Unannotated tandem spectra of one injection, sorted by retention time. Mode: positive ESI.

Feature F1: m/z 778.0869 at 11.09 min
strong (>30%): 366.1394 693.9916 695.0037 736.0453
medium (5-30%): 135.1162 186.0742 204.0827 264.2664 282.2752 693.9424

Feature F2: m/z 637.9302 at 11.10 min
strong (>30%): 87.0436 637.9362
medium (5-30%): 198.8913 200.1209 203.1277 345.2230 399.2325 617.9030 635.0308 635.9411

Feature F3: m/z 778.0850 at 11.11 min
strong (>30%): 264.2697 274.0941 693.9988
medium (5-30%): 186.0764 187.0805 204.0835 353.8387 366.1298 736.0412 778.0886

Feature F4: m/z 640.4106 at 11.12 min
strong (>30%): 640.4067
medium (5-30%): 87.0440 391.3036 637.9417 638.4306
weak (<5%): 155.0207 171.0156 229.1401 589.3522 617.9050

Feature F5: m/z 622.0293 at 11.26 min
strong (>30%): 622.0302
medium (5-30%): 269.9377 331.9546 558.0159 619.3699
weak (<5%): 265.9517 311.9544 477.9923 540.0016 620.3867

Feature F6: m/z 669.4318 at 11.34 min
strong (>30%): 667.4543 669.4303
medium (5-30%): 87.0452 666.9591
weak (<5%): 80.9471 287.1819 587.5947 644.6002 646.4194 657.2714

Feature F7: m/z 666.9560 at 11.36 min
strong (>30%): 666.9525
medium (5-30%): 87.0438 117.0920 254.2635 374.2583 473.7951 646.1807 646.4335 664.4548 664.5702

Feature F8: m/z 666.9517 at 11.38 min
strong (>30%): 87.0446 666.9547
medium (5-30%): 155.0287 175.1132 233.1745 484.4228 538.3348 646.9683 664.4711 665.4405

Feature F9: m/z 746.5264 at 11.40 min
strong (>30%): 117.0900 175.1355 184.0715 215.1517 244.1679 273.1870 605.5547
medium (5-30%): 186.1259 233.1721 331.2249

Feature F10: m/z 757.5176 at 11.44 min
strong (>30%): 184.0728 757.5250
medium (5-30%): 86.0970 117.0895 302.2051 577.5396 711.9628 755.0365 755.5390
weak (<5%): 115.0670

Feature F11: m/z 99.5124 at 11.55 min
strong (>30%): 97.0101
medium (5-30%): 88.0044 94.9438 96.9382 97.0840 98.0071

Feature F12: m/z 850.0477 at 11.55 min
strong (>30%): 808.0032 850.0498
medium (5-30%): 245.9416 247.9304 348.9755 583.9692 655.9993 675.9714 808.9992
weak (<5%): 451.9475

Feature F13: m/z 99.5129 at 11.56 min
strong (>30%): 88.0026 97.0096
medium (5-30%): 89.0024 98.0082
weak (<5%): 97.9866

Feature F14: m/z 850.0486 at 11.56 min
strong (>30%): 808.0020 850.0494
medium (5-30%): 243.9426 543.9512 563.9673 675.9857 807.9129 809.0081
weak (<5%): 286.0919 299.9265

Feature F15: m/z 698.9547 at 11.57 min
strong (>30%): 698.9550
medium (5-30%): 87.0449 258.1622 695.9730 696.4762 696.9957
weak (<5%): 200.1216 403.9914 675.9460 695.9236

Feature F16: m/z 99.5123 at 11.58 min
strong (>30%): 88.0038 88.9999 97.0062 98.0080
medium (5-30%): 86.9726 87.0031 87.0995 92.9526

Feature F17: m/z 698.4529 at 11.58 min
strong (>30%): 698.4500
medium (5-30%): 695.9694 696.4784
weak (<5%): 87.0430 175.1308 184.8860 313.2081 417.2444 626.4084 675.9619

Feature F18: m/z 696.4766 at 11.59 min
strong (>30%): 87.0434 693.9988 696.4799
medium (5-30%): 117.0906 214.1410 287.1877 383.2349 675.4438 693.4985 694.4990

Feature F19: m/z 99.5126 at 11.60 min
strong (>30%): 97.0082
medium (5-30%): 78.9974 87.8874 88.0045 88.0228 88.0546 98.0058

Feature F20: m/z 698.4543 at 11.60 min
strong (>30%): 698.4518
medium (5-30%): 87.0436 695.9731 696.4711
weak (<5%): 203.1262 258.1638 374.2449 531.3032 647.9287 676.4438

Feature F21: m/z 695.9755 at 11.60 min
strong (>30%): 87.0444 695.9753
medium (5-30%): 200.1211 229.1440 261.1678 287.1844 457.2785 476.2930 693.4869 694.0002

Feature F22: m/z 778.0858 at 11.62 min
strong (>30%): 117.0909 175.1297 186.0770 186.1235 204.0865 273.1859 292.1049 693.9897 736.0356 778.0787

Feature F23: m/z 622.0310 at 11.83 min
strong (>30%): 622.0265
medium (5-30%): 245.9362 540.0071 619.3672 620.3661
weak (<5%): 190.9014 224.1716 287.9471 393.9756 413.9778

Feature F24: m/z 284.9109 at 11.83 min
strong (>30%): 210.8844 233.8971 261.8974 279.9067
medium (5-30%): 116.9725 212.8859 228.8930 242.2831 256.8887 281.9006

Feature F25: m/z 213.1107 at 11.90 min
strong (>30%): 213.1096
medium (5-30%): 117.9085 130.0840 185.0402 187.9669 205.0217
weak (<5%): 185.0838

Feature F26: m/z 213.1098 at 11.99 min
strong (>30%): 213.1088
medium (5-30%): 109.1004 121.1022 130.0867 148.9390 149.9269 172.9388 178.9491 185.0642 188.9227

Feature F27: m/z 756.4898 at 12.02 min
strong (>30%): 756.4927
medium (5-30%): 87.0430 184.0719 229.1421 733.4819 733.9940 754.0137 754.5140
weak (<5%): 233.1797 705.4706

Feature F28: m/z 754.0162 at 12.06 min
strong (>30%): 87.0441 733.9932 754.0175
medium (5-30%): 331.2522 683.9853 711.9645 733.4981 734.4828 752.0079 752.0468

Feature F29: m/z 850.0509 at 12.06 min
strong (>30%): 808.0023
medium (5-30%): 675.9805 693.9973 808.9973 850.0579
weak (<5%): 451.9555 543.9631 805.5140 810.0062 846.5598

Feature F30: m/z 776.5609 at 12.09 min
strong (>30%): 385.2749 693.9984 776.5530
medium (5-30%): 184.0675 204.0888 386.2856 392.2946 561.9811 635.5454 737.0441

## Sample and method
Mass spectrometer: maXis
Run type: blank
Title: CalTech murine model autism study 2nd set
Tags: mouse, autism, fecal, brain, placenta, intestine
